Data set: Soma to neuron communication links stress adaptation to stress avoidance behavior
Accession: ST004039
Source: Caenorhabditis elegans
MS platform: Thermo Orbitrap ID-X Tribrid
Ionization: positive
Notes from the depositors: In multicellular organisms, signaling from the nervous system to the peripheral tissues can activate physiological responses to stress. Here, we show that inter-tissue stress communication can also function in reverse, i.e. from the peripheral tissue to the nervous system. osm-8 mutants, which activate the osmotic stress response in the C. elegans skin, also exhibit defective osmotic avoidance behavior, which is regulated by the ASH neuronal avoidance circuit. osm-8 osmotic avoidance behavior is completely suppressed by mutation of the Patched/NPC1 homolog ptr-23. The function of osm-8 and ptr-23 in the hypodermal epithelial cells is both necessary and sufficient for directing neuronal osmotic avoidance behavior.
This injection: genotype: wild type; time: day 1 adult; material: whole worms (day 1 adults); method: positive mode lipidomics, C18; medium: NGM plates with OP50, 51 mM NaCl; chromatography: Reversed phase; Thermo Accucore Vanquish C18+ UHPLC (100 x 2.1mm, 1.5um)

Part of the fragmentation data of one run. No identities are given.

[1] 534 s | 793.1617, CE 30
185.0767:44
184.0734:1000
86.0963:28

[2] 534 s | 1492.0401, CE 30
761.9079:57
704.9780:64
311.9532:54
184.0731:1000

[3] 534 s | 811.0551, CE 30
524.3126:112
490.3338:48
252.1350:43
186.0775:165
185.0767:234
184.0730:1000
146.9827:78
144.9740:46
86.0966:92

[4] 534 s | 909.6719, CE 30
617.8890:37
525.3096:47
524.3149:83
490.3303:75
384.3676:37
301.0150:91
300.0150:74
184.0731:1000

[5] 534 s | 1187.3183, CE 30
1099.9812:133
1035.1841:135
631.4739:229
264.0578:120
184.0731:1000
146.9821:234

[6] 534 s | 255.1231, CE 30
201.0909:936
131.6081:1000
101.5492:878
98.9717:932
66.3324:928
64.8278:863

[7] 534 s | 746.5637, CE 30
722.7383:714
199.3485:765
184.0733:1000
128.2083:809
113.3321:895
110.3039:725
103.3648:838

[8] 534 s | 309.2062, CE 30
257.1729:987
206.8498:935
145.0632:1000
68.5287:916
54.5703:877

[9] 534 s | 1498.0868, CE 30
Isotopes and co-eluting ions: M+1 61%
768.5559:53
730.5453:49
185.0767:22
184.0731:1000

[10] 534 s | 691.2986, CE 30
185.0765:172
184.0731:1000
86.0960:28

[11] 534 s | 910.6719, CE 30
529.6115:67
525.3155:79
494.1717:86
302.0071:177
301.0111:88
188.9398:77
188.9185:79
185.0786:125
184.0733:1000
129.9656:81

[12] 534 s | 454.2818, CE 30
121.8915:1000
51.1168:708

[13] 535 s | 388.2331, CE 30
302.7394:1000
115.3106:859

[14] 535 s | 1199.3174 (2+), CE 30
1504.0833:77
1389.9329:83
815.5357:128
814.5349:137
793.5646:107
792.5677:81
756.4677:177
755.4695:139
632.4801:150
631.4741:254
524.3108:144
490.3289:85
358.4452:74
184.0732:1000

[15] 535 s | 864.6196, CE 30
806.5650:89
595.6863:85
348.3120:76
226.2547:81
215.9176:78
184.0735:1000

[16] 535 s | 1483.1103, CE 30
792.5535:47
692.5249:40
185.0770:31
184.0732:1000

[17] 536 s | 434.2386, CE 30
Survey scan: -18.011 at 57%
326.2466:873
221.2156:767
201.3344:920
90.1392:779
88.7876:787
88.1126:1000
72.3890:926

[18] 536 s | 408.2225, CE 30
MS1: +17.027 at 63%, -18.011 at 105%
105.4071:1000
90.2739:919
59.1391:880

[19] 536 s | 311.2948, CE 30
108.1728:968
105.4590:899
58.5604:1000

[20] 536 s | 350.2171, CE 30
306.9684:866
256.1878:945
198.6194:1000
175.5102:992
67.3086:971
53.8342:946

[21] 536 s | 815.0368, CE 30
756.4650:121
755.4620:302
632.4731:393
631.4696:1000
610.4915:43
609.4891:98
487.2246:43
325.2739:74
184.0733:59
146.9817:695
95.0852:23
86.0963:233

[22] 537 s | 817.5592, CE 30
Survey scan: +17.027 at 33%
184.0732:1000
124.9998:22
86.0963:38

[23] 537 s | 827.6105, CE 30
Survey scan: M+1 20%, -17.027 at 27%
769.4758:90
645.4803:354
644.4692:64
426.8282:48
185.0771:80
184.0732:1000
146.9815:307

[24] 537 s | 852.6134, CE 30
794.4800:272
671.4902:93
670.4888:1000
669.4878:282
561.5552:107
185.0767:104
184.0729:499
146.9816:540

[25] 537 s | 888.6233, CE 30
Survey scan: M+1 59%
756.3316:50
709.0327:55
511.7441:63
227.8678:52
197.2501:54
184.0730:1000

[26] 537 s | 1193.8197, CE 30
1132.7917:340
561.9211:303
234.0205:271
184.0735:1000
142.8174:244

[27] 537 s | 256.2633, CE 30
256.2632:1000
210.1370:148
209.7283:152
111.4208:154

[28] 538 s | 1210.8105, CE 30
1134.1277:578
631.4695:1000
256.9317:544
196.2710:547

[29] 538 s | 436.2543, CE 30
183.6113:428
157.4279:436
149.0233:1000
112.2095:450
91.7266:432
57.2850:422

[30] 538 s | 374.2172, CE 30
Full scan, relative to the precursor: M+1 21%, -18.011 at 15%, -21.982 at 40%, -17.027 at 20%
345.6609:1000
262.7646:907
243.3004:914
145.8113:941

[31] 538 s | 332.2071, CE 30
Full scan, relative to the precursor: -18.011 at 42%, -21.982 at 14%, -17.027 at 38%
330.2817:947
85.2643:940
62.4151:1000

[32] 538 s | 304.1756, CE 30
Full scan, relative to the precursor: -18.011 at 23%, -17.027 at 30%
174.0147:782
119.5752:723
82.9710:830
79.3123:705
68.3003:1000
65.6804:889
62.3840:851
58.8623:825

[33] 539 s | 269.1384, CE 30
245.0271:742
171.8328:1000
104.9926:957
89.8841:735
88.8691:688

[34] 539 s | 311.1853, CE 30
238.6546:952
118.2869:955
105.5549:1000
101.9022:860

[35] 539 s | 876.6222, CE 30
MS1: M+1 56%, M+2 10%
203.7694:31
184.0732:1000
171.3965:35

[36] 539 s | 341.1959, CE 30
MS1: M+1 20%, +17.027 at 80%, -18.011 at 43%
254.2811:1000
136.0168:793
133.0288:900
66.9294:794

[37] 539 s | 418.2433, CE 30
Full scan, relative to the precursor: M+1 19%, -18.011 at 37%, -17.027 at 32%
247.2528:511
103.7801:559
88.6479:549
88.1118:1000
81.1489:501
72.0164:519

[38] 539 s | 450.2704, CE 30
421.6286:1000
421.5427:717
302.7047:780
129.6950:652
109.6214:747
55.8968:912

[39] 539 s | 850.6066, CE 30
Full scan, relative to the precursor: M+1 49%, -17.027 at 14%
792.5529:63
184.0733:1000

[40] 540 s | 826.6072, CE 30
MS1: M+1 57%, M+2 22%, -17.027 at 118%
768.5566:42
643.4666:36
575.5587:27
313.7207:23
184.0732:1000
146.9813:32
